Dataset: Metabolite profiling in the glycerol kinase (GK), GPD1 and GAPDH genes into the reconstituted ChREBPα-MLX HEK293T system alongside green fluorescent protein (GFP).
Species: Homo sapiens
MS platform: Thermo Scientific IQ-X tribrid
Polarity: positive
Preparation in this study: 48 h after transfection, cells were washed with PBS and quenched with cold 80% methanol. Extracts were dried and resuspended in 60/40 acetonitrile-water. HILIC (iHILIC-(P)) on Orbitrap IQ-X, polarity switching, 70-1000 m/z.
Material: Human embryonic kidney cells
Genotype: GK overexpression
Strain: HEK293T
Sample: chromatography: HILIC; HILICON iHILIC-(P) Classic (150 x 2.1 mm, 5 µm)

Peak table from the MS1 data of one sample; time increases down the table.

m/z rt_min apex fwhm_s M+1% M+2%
126.022 8.23 3.9e5 5 - -
664.117 8.23 3.6e5 5 - -
87.044 8.23 3.5e5 6 - -
170.058 8.23 3.4e5 6 - -
160.133 8.23 3.2e5 5 - -
110.027 8.23 3.1e5 6 - -
182.082 8.23 2.7e5 6 - -
325.044 8.23 1.6e5 6 - -
310.087 8.23 1.4e5 8 - -
134.045 8.23 1.3e5 6 - -
133.061 8.23 1.1e5 8 - -
490.227 8.23 9.1e4 6 - -
144.102 8.23 8.5e4 18 - -
336.123 8.23 8.5e4 8 - -
179.049 8.23 8.5e4 8 - -
113.071 8.23 8.0e4 12 - -
165.055 8.23 7.2e4 6 - -
170.093 8.23 6.9e4 8 - -
346.048 8.23 6.8e4 5 - -
330.074 8.23 6.4e4 6 - -
348.071 8.23 6.1e4 5 - -
560.080 8.23 5.9e4 6 - -
115.087 8.23 5.7e4 9 - -
260.053 8.25 6.7e5 6 7 -
191.067 8.25 3.0e5 6 - -
276.119 8.25 2.8e5 8 - -
205.082 8.25 2.6e5 8 - -
187.072 8.25 2.3e5 6 - -
106.050 8.25 2.0e5 8 - -
244.166 8.25 1.9e5 18 13 -
333.177 8.25 1.9e5 6 - -
425.045 8.25 1.5e5 6 - -
120.102 8.25 1.3e5 12 - -
329.219 8.25 1.1e5 8 - -
272.172 8.25 9.6e4 10 - -
115.123 8.25 9.5e4 8 - -
218.114 8.25 9.1e4 14 - -
136.590 8.25 8.1e4 12 - -
165.113 8.25 7.7e4 9 - -
296.065 8.25 7.5e4 10 - -
242.043 8.25 6.8e4 6 - -
218.139 8.25 5.9e4 6 - -
87.055 8.25 4.2e4 14 - -
249.064 8.25 3.9e4 10 - -
232.155 8.25 3.7e4 5 - -
646.046 8.28 3.3e5 9 - -
305.081 8.28 2.2e5 6 - -
791.156 8.28 2.1e5 10 26 -
391.194 8.28 2.1e5 7 - -
246.080 8.28 1.9e5 8 - -
867.135 8.28 6.6e4 6 - -
630.071 8.30 5.3e5 7 - -
98.060 8.33 1.3e5 10 - -
809.013 8.33 9.0e4 6 - -
109.029 8.33 4.6e4 7 - -
212.053 8.35 6.3e5 9 - -
625.117 8.35 5.9e5 9 15 -
489.116 8.35 4.8e5 6 26 -
126.055 8.35 3.8e5 7 - -
259.114 8.35 3.6e5 12 - -
289.238 8.35 3.3e5 12 - -
96.045 8.35 2.8e5 7 - -
841.107 8.35 2.7e5 6 20 -
336.141 8.35 2.7e5 6 - -
415.123 8.35 2.3e5 7 - -
363.188 8.35 2.2e5 9 - -
85.076 8.35 2.1e5 10 - -
508.172 8.35 1.9e5 7 - -
113.964 8.35 1.7e5 10 - -
572.069 8.35 1.6e5 10 - -
132.066 8.35 1.5e5 6 - -
126.022 8.35 1.4e5 12 - -
132.082 8.35 1.4e5 4 - -
284.054 8.35 1.3e5 7 - -
342.079 8.35 1.3e5 7 - -
634.087 8.35 1.2e5 9 - -
857.081 8.35 1.1e5 7 - -
91.013 8.35 9.8e4 7 - -
127.039 8.35 9.7e4 6 - -
150.059 8.35 9.6e4 12 - -
306.264 8.35 8.9e4 10 - -
238.093 8.35 8.5e4 6 - -
152.021 8.35 8.4e4 6 - -
647.048 8.35 8.3e4 9 - -
393.145 8.35 8.3e4 6 - -
97.029 8.35 8.0e4 12 - -
315.059 8.35 7.9e4 9 - -
200.184 8.35 7.8e4 12 - -
712.063 8.35 7.5e4 7 - -
102.091 8.35 6.9e4 18 - -
212.860 8.35 6.7e4 7 - -
226.145 8.35 6.5e4 6 - -
179.064 8.35 6.4e4 7 - -
110.060 8.35 6.3e4 4 - -
152.024 8.35 6.2e4 4 - -
211.232 8.35 6.0e4 9 - -
377.099 8.35 5.9e4 10 - -
157.097 8.35 5.8e4 24 - -
129.102 8.35 5.4e4 16 - -
103.956 8.35 5.3e4 6 - -
248.032 8.35 5.3e4 13 - -
235.093 8.37 1.6e5 10 - -
845.151 8.40 4.4e5 6 - -
195.017 8.40 3.2e5 9 - -
405.069 8.40 2.4e5 9 - -
616.075 8.40 6.5e4 10 - -
307.092 8.40 5.4e4 6 - -
122.996 8.40 4.2e4 7 - -
115.050 8.40 3.6e4 18 - -
290.021 8.42 5.7e5 9 - -
325.103 8.42 4.1e5 7 - -
231.989 8.42 4.1e5 9 - -
445.062 8.42 3.9e5 9 - -
146.118 8.42 2.9e5 8 - -
133.074 8.42 2.7e5 12 - -
461.036 8.42 2.1e5 9 - -
656.097 8.42 1.5e5 4 - -
519.128 8.42 1.5e5 9 - -
606.146 8.42 1.1e5 9 - -
114.071 8.42 9.0e4 8 - -
247.167 8.42 8.2e4 12 - -
327.107 8.42 7.9e4 7 - -
160.133 8.42 7.7e4 9 - -
367.078 8.42 7.1e4 7 - -
468.079 8.42 5.9e4 8 - -
97.076 8.42 5.9e4 10 - -
482.199 8.42 5.8e4 6 - -
260.186 8.42 5.4e4 10 - -
227.125 8.42 4.9e4 6 - -
672.072 8.42 4.8e4 6 - -
299.101 8.42 4.8e4 10 - -
302.064 8.42 4.7e4 7 - -
275.039 8.42 4.0e4 7 - -
400.245 8.42 3.7e4 20 - -
239.032 8.45 5.1e5 6 6 -
262.104 8.45 3.0e5 10 11 23
132.082 8.45 2.2e5 8 - -
257.042 8.45 1.6e5 8 - -
479.247 8.45 1.2e5 9 - -
115.063 8.45 1.2e5 10 - -
296.117 8.45 9.2e4 10 - -
123.044 8.45 7.9e4 6 - -
352.093 8.45 7.6e4 12 - -
132.084 8.45 7.4e4 8 - -
102.066 8.45 6.5e4 14 - -
182.191 8.45 6.1e4 15 - -
195.123 8.45 5.5e4 21 - -
142.086 8.45 4.3e4 6 - -
267.047 8.45 4.2e4 8 - -
277.140 8.47 3.5e5 8 - -
112.051 8.47 3.0e5 9 - -
274.093 8.47 2.7e5 9 - -
131.118 8.47 2.4e5 11 - -
204.123 8.47 2.2e5 12 - -
132.072 8.47 2.0e5 10 - -
322.107 8.47 2.0e5 12 - -
260.136 8.47 1.8e5 5 - -
220.118 8.47 1.5e5 15 - -
282.119 8.47 1.3e5 8 - -
292.103 8.47 1.3e5 9 - -
114.070 8.47 1.2e5 8 - -
329.194 8.47 1.0e5 11 - -
92.037 8.53 1.0e5 33 - -
499.117 8.53 1.0e5 6 - -
401.062 8.53 7.0e4 8 - -
149.023 8.53 6.1e4 12 - -
188.176 8.53 6.1e4 14 - -
84.081 8.53 5.4e4 11 - -
230.043 8.53 5.4e4 8 - -
416.861 8.55 2.6e5 6 - -
221.077 8.55 2.4e5 9 - -
192.033 8.55 2.1e5 14 - -
400.902 8.55 1.0e5 6 - -
469.106 8.55 9.6e4 6 - -
336.895 8.55 8.1e4 8 - -
418.206 8.55 6.9e4 9 - -
231.027 8.55 3.8e4 14 - -
248.088 8.58 4.0e5 11 - -
279.048 8.58 3.2e5 6 - -
198.098 8.58 2.8e5 8 - -
196.961 8.58 2.4e5 8 - -
349.055 8.58 1.4e5 8 - -
173.021 8.58 1.2e5 11 - -
261.120 8.58 1.2e5 9 - -
414.885 8.58 1.0e5 8 - -
150.055 8.58 8.3e4 26 - -
137.046 8.58 7.9e4 8 - -
244.093 8.58 6.6e4 9 - -
613.161 8.58 4.9e4 14 - -
631.978 8.58 4.9e4 8 - -
451.241 8.58 4.9e4 8 - -
855.067 8.63 6.1e5 8 22 7
348.071 8.63 2.6e5 9 11 -
465.994 8.63 2.2e5 9 11 -
233.042 8.63 2.0e5 8 - -
305.081 8.63 1.7e5 11 - -
645.961 8.63 1.3e5 8 24 -
450.020 8.63 1.1e5 9 - -
107.008 8.63 6.4e4 11 - -
508.172 8.63 6.0e4 11 - -
373.031 8.63 5.7e4 8 - -
107.011 8.63 5.3e4 8 - -
135.065 8.63 5.3e4 6 - -
547.984 8.63 4.8e4 8 - -
454.034 8.63 4.3e4 9 - -
287.070 8.63 4.3e4 11 - -
120.012 8.63 4.1e4 8 - -
567.971 8.63 3.8e4 9 - -
142.027 8.65 2.6e5 8 - -
356.102 8.65 1.7e5 6 - -
437.135 8.65 1.3e5 8 - -
323.091 8.65 1.2e5 6 - -
247.094 8.65 1.1e5 9 - -
393.145 8.65 1.1e5 8 - -
311.091 8.65 8.4e4 6 - -
239.139 8.65 8.3e4 41 - -
639.126 8.65 6.3e4 8 23 -
230.066 8.65 5.2e4 8 - -
506.015 8.65 4.2e4 6 - -
164.074 8.65 3.9e4 9 - -
202.071 8.68 2.6e5 12 10 -
291.119 8.68 1.4e5 6 - -
413.117 8.68 1.3e5 6 - -
132.066 8.68 1.1e5 58 - -
121.069 8.68 8.2e4 54 - -
97.029 8.68 7.7e4 8 - -
116.073 8.68 7.0e4 11 - -
121.966 8.68 6.2e4 68 - -
376.136 8.68 4.6e4 8 - -
204.051 8.68 3.6e4 9 - -
263.124 8.70 6.6e5 8 11 -
102.128 8.70 5.4e5 17 - -
187.072 8.70 7.1e4 9 - -
219.098 8.70 5.9e4 16 - -
346.022 8.70 5.1e4 16 - -
250.988 8.70 5.0e4 8 - -
324.060 8.73 1.8e5 9 10 -
290.146 8.76 9.3e4 13 - -
145.050 8.78 2.2e5 9 - -
348.141 8.78 1.8e5 6 - -
319.162 8.78 6.9e4 8 - -
338.085 8.78 6.7e4 6 - -
319.073 8.78 5.5e4 6 - -
228.117 8.78 3.9e4 9 - -
243.027 8.84 6.4e5 9 7 -
379.129 8.84 6.3e5 8 18 -
277.104 8.84 4.7e5 8 - -
268.104 8.84 4.0e5 19 10 -
367.118 8.84 3.9e5 8 15 -
354.124 8.84 3.8e5 11 - -
233.114 8.84 2.8e5 6 - -
109.029 8.84 2.3e5 6 - -
264.040 8.84 2.3e5 9 - -
264.102 8.84 2.2e5 8 - -
214.091 8.84 2.1e5 19 9 -
246.080 8.84 1.4e5 17 - -
298.994 8.84 9.7e4 8 - -
261.038 8.84 9.7e4 8 - -
349.118 8.84 9.7e4 31 - -
260.053 8.84 8.7e4 9 - -
447.184 8.84 7.9e4 6 - -
283.020 8.84 7.2e4 8 - -
423.085 8.84 7.2e4 8 - -
310.202 8.84 7.1e4 17 - -
207.006 8.84 6.4e4 6 - -
263.054 8.84 6.3e4 12 - -
99.044 8.84 5.7e4 6 - -
748.300 8.84 5.7e4 6 - -
869.534 8.84 5.6e4 9 - -
166.073 8.84 5.2e4 8 - -
127.039 8.84 4.2e4 8 - -
252.171 8.84 3.7e4 47 - -
250.094 8.86 3.4e5 11 11 -
304.162 8.86 2.6e5 6 15 -
322.107 8.86 2.3e5 6 - -
134.045 8.86 1.1e5 9 - -
305.135 8.86 5.9e4 11 - -
173.056 8.86 5.9e4 9 - -
170.093 8.86 4.6e4 35 - -
869.456 8.86 4.5e4 8 - -
218.125 8.86 4.2e4 8 - -
180.087 8.86 4.2e4 36 - -
869.687 8.86 4.0e4 8 - -
338.077 8.89 2.4e5 9 - -
941.910 8.89 1.5e5 8 - -
942.077 8.89 1.2e5 9 - -
184.049 8.89 1.1e5 11 - -
942.244 8.89 1.1e5 8 - -
942.327 8.89 9.7e4 8 - -
85.076 8.89 9.5e4 14 - -
912.165 8.89 8.1e4 9 42 -
869.379 8.89 4.2e4 11 - -
111.092 8.89 4.0e4 23 - -
941.660 8.91 6.6e4 9 - -
126.103 8.91 3.7e4 16 - -
177.070 8.94 8.2e4 9 - -
160.043 8.97 5.5e5 6 - -
492.009 8.97 5.0e5 8 - -
175.054 8.97 4.6e5 6 - -
276.156 8.97 4.4e5 6 9 -
224.073 8.97 3.6e5 8 - -
162.113 8.97 3.6e5 6 8 -
178.054 8.97 3.6e5 9 - -
250.051 8.97 3.5e5 6 - -
561.198 8.97 3.5e5 9 24 -
88.022 8.97 2.9e5 9 - -
176.038 8.97 2.7e5 11 - -
272.053 8.97 2.5e5 9 26 -
232.141 8.97 2.3e5 8 - -
309.166 8.97 1.9e5 6 15 -
941.827 8.97 1.8e5 8 - -
278.995 8.97 1.7e5 8 - -
262.140 8.97 1.7e5 6 - -
941.743 8.97 1.6e5 11 - -
365.113 8.97 1.3e5 9 - -
451.168 8.97 1.3e5 11 - -
185.116 8.97 1.3e5 16 - -
95.060 8.97 1.2e5 45 - -
188.176 8.97 1.2e5 16 - -
401.153 8.97 1.2e5 11 - -
360.141 8.97 1.1e5 8 - -
513.979 8.97 9.8e4 8 - -
445.143 8.97 9.6e4 8 - -
221.060 8.97 9.2e4 11 - -
324.060 8.97 8.2e4 6 - -
194.049 8.97 8.0e4 9 - -
129.048 8.97 7.5e4 11 - -
204.135 8.97 6.7e4 6 - -
146.118 8.97 6.6e4 31 - -
158.027 8.97 6.1e4 11 - -
110.071 8.97 5.7e4 16 - -
288.031 8.97 5.5e4 8 - -
136.043 8.97 5.5e4 16 - -
264.090 8.97 5.3e4 11 - -
346.125 8.97 5.3e4 9 - -
151.097 8.97 4.9e4 28 - -
98.984 8.97 4.5e4 11 - -
279.159 8.97 4.4e4 28 - -
148.043 8.97 4.2e4 22 - -
88.039 8.97 4.2e4 17 - -
193.064 8.97 4.2e4 12 - -
103.131 8.97 3.8e4 41 - -
501.063 8.97 3.7e4 6 - -
187.108 8.97 3.6e4 11 - -
124.087 8.99 5.3e5 17 - -
243.027 8.99 2.8e5 9 - -
103.087 8.99 1.3e5 16 - -
243.074 9.02 6.5e5 9 - -
789.131 9.02 2.3e5 8 24 -
261.038 9.02 1.4e5 6 - -
219.006 9.02 1.2e5 8 - -
237.016 9.02 9.0e4 9 - -
292.103 9.02 5.7e4 6 - -
174.076 9.02 5.5e4 11 - -
171.006 9.02 4.4e4 8 - -
271.183 9.02 3.6e4 19 - -
422.037 9.04 6.3e5 9 10 -
74.097 9.04 6.1e5 9 5 -
102.128 9.04 4.5e5 28 - -
262.051 9.04 3.6e5 16 - -
303.048 9.04 2.5e5 8 8 -
605.019 9.04 1.6e5 11 - -
239.139 9.04 1.4e5 25 11 -
97.029 9.04 1.3e5 9 - -
248.077 9.04 1.3e5 11 - -
567.063 9.04 1.3e5 9 - -
158.154 9.04 1.2e5 58 - -
228.113 9.04 1.1e5 47 - -
348.141 9.04 1.1e5 6 - -
352.093 9.04 8.1e4 11 - -
307.033 9.04 6.5e4 8 - -
146.027 9.04 5.7e4 27 - -
274.972 9.04 5.5e4 8 - -
323.091 9.04 5.4e4 11 - -
226.144 9.04 5.1e4 28 - -
292.983 9.04 4.9e4 8 - -
105.074 9.04 4.9e4 44 - -
192.033 9.04 4.7e4 14 - -
809.013 9.07 1.3e5 6 - -
589.045 9.07 7.8e4 11 - -
116.073 9.07 6.0e4 30 - -
353.120 9.07 3.9e4 6 - -
132.079 9.07 3.7e4 19 - -
277.103 9.12 5.8e5 6 - -
199.181 9.12 4.0e5 71 - -
273.037 9.12 3.8e5 9 8 -
194.085 9.12 3.2e5 28 - -
291.119 9.12 2.9e5 9 - -
482.997 9.12 2.7e5 6 - -
500.024 9.12 2.5e5 6 - -
177.051 9.12 2.2e5 8 - -
134.045 9.12 2.0e5 9 - -
115.070 9.12 1.9e5 30 15 -
190.108 9.12 1.8e5 27 14 -
230.104 9.12 1.8e5 28 - -
504.967 9.12 1.6e5 6 - -
310.087 9.12 1.4e5 17 - -
306.077 9.12 1.4e5 22 - -
207.124 9.12 8.1e4 27 - -
291.048 9.12 6.3e4 8 - -
